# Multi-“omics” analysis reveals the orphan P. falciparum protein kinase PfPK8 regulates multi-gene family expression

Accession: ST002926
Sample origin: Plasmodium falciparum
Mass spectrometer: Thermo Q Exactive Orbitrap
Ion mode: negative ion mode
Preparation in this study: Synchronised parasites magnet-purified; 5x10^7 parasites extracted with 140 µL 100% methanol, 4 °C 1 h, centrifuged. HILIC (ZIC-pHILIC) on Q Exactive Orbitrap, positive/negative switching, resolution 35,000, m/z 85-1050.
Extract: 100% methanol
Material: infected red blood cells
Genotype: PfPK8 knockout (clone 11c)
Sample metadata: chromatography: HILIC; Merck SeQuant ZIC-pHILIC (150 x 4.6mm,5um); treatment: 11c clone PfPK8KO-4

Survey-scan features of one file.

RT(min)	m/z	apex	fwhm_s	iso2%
5.95	809.575	5.4e4	39	-
5.96	613.389	6.4e4	33	-
5.96	701.503	6.0e4	8	-
6.00	836.602	5.7e4	75	-
6.00	300.135	5.1e4	7	-
6.01	778.566	6.4e4	15	-
6.03	255.243	7.2e4	30	-
6.04	112.977	1.7e5	10	-
6.04	255.269	5.0e4	11	-
6.08	832.563	7.1e4	8	-
6.15	824.591	5.4e4	22	-
6.17	769.558	7.4e4	89	-
6.20	132.868	4.8e4	15	-
6.26	778.576	6.0e4	13	-
6.30	112.993	1.8e5	19	-
6.31	832.599	5.5e4	18	-
6.33	100.985	1.2e5	171	-
6.33	985.748	7.5e4	68	-
6.34	112.977	1.6e5	14	-
6.34	244.130	4.9e4	26	-
6.36	731.543	1.3e5	119	-
6.37	332.146	1.4e5	58	-
6.37	719.535	6.6e4	74	-
6.37	253.130	5.0e4	31	-
6.39	354.052	7.1e4	27	-
6.42	1011.762	1.0e5	97	-
6.42	851.615	6.5e4	75	-
6.44	91.022	1.3e5	21	-
6.55	778.573	6.5e4	28	-
6.56	1012.767	7.5e4	35	-
6.58	746.562	2.3e5	102	-
6.60	112.994	1.9e5	14	-
6.66	838.556	5.3e4	62	-
6.67	835.594	8.9e4	34	-
6.67	312.266	8.0e4	43	-
6.67	1013.776	7.8e4	67	-
6.67	700.495	5.8e4	46	-
6.71	112.979	1.1e5	8	-
6.77	690.506	9.7e4	83	-
6.89	837.542	7.7e4	71	-
